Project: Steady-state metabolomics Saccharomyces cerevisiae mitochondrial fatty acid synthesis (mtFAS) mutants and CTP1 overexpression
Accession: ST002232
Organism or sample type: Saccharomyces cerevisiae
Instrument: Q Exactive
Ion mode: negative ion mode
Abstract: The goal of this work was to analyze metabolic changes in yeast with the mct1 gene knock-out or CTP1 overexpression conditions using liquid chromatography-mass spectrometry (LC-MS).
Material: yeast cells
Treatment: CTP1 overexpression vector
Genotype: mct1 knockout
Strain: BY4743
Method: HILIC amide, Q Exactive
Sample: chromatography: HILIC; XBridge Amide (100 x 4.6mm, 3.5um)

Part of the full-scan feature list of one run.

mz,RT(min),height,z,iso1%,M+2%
116.072,7.94,3.6e7,1,6,-
180.067,8.00,2.7e8,1,10,-
116.072,8.00,1.2e8,1,6,-
130.088,8.02,4.2e7,1,6,-
116.072,8.03,1.5e8,1,6,-
116.072,8.06,1.9e8,1,6,-
180.067,8.06,1.8e8,1,9,-
130.087,8.08,1.1e8,-,-,-
130.088,8.10,1.6e8,1,7,-
292.140,8.10,4.8e7,1,13,2
202.109,8.10,3.6e7,1,11,-
116.072,8.15,2.9e8,1,0,1
130.087,8.15,2.3e8,1,6,-
292.140,8.15,1.3e8,1,13,2
202.108,8.15,1.0e8,1,9,-
175.061,8.15,3.3e7,1,7,-
196.073,8.15,2.9e7,-,-,-
130.088,8.16,2.2e8,1,7,-
116.072,8.19,1.2e8,1,5,-
202.109,8.19,6.7e7,-,-,-
101.025,8.19,3.5e7,1,4,-
130.088,8.19,3.6e8,1,6,-
180.067,8.19,4.1e7,1,10,-
71.014,8.22,3.5e7,1,4,-
215.033,8.22,2.6e7,-,-,-
130.087,8.23,8.4e8,1,6,-
180.067,8.23,5.3e7,1,21,-
116.929,8.23,3.5e7,-,-,-
244.119,8.23,3.0e7,1,13,-
292.140,8.24,1.8e8,1,13,2
202.108,8.24,1.7e8,-,-,-
89.025,8.24,8.4e7,1,3,2
179.056,8.24,6.5e7,1,6,1
215.033,8.24,6.4e7,1,7,35
101.025,8.24,6.2e7,-,-,-
310.096,8.24,4.6e7,1,11,6
119.035,8.24,2.9e7,-,-,-
161.046,8.24,2.6e7,1,9,6
113.025,8.25,6.1e7,1,6,-
71.014,8.25,5.7e7,-,-,-
85.030,8.25,2.6e7,-,-,-
130.088,8.27,1.7e8,-,-,-
130.088,8.28,3.7e8,-,-,-
101.025,8.28,1.3e8,1,4,-
113.025,8.28,1.2e8,1,5,-
89.025,8.28,9.5e7,1,3,-
71.014,8.28,9.0e7,1,4,-
179.056,8.28,6.4e7,1,8,-
85.030,8.28,4.4e7,1,4,-
143.035,8.28,3.9e7,1,6,-
180.067,8.28,3.6e7,-,-,-
87.009,8.28,3.3e7,1,3,-
161.046,8.28,3.0e7,1,10,-
292.140,8.29,1.4e8,-,-,-
215.033,8.29,7.6e7,-,-,-
310.096,8.29,7.1e7,-,-,-
220.065,8.29,6.9e7,1,9,7
119.035,8.29,3.1e7,-,-,-
193.035,8.29,3.0e7,1,7,-
130.088,8.31,7.6e8,1,6,-
148.044,8.31,1.7e8,1,5,4
116.929,8.31,4.2e7,-,-,-
367.105,8.31,3.5e7,1,13,-
164.072,8.31,3.2e7,1,9,-
180.067,8.32,5.7e7,-,-,-
71.014,8.33,4.3e7,-,-,-
85.030,8.34,5.6e7,1,4,-
113.025,8.34,1.5e8,1,5,-
101.025,8.34,1.4e8,1,4,1
89.025,8.34,1.2e8,1,4,-
71.014,8.34,1.1e8,1,4,-
179.056,8.34,8.3e7,1,7,1
148.044,8.34,6.5e7,1,10,-
143.035,8.34,5.1e7,1,6,-
215.033,8.34,4.6e7,1,7,31
292.140,8.34,4.1e7,-,-,-
87.009,8.34,4.1e7,1,3,-
193.035,8.34,3.4e7,1,7,-
130.088,8.36,3.2e8,-,-,-
116.929,8.36,3.0e7,-,-,-
113.025,8.37,1.6e8,1,5,-
179.056,8.37,9.0e7,-,-,-
85.030,8.37,6.1e7,-,-,-
143.035,8.37,5.1e7,1,6,-
87.009,8.37,4.2e7,-,-,-
215.033,8.37,4.2e7,-,-,-
71.014,8.38,9.4e7,-,-,-
101.025,8.38,9.0e7,-,-,-
71.014,8.40,3.3e7,-,-,-
130.087,8.41,2.6e8,1,7,-
215.033,8.41,9.9e7,-,-,-
101.025,8.41,9.4e7,1,4,1
202.108,8.41,9.0e7,-,-,-
292.140,8.41,7.6e7,-,-,-
148.044,8.41,6.0e7,1,17,-
193.035,8.41,4.8e7,1,7,2
367.105,8.41,3.6e7,-,-,-
220.065,8.41,3.5e7,1,9,10
310.096,8.41,3.3e7,1,12,-
217.030,8.41,3.3e7,1,7,-
